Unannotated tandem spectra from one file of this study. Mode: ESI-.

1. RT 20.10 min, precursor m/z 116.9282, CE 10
strong (>30%): 116.928
weak (<5%): 71.050 99.925

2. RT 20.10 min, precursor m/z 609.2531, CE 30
strong (>30%): 197.007 503.226 533.236 541.265
medium (5-30%): 154.996 481.243 501.211 504.229 521.236 534.240 542.268 545.236
weak (<5%): 546.239

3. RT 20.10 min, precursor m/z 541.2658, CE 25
strong (>30%): 541.265
weak (<5%): 113.024 187.007

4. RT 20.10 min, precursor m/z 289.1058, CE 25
strong (>30%): 177.128
medium (5-30%): 57.035 178.132

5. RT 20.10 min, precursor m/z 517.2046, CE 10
strong (>30%): 517.204
weak (<5%): 175.023

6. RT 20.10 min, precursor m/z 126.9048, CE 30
strong (>30%): 126.905

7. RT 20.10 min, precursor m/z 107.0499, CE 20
strong (>30%): 107.050
weak (<5%): 106.042

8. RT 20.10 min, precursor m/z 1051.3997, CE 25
strong (>30%): 479.193 608.235 723.262 820.279
medium (5-30%): 128.035 167.046 181.061 185.056 211.035 212.104 225.051 422.172 424.147 480.197 497.204 590.225 609.236 626.245 706.235 724.266 821.281 1033.389

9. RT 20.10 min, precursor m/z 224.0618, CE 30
strong (>30%): 96.960 224.061

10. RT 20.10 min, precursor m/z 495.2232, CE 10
strong (>30%): 495.223
weak (<5%): 495.152

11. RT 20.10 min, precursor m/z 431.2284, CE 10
strong (>30%): 431.228

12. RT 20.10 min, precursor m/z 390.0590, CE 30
strong (>30%): 342.091 390.058
medium (5-30%): 343.095

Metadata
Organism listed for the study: Homo sapiens
Project: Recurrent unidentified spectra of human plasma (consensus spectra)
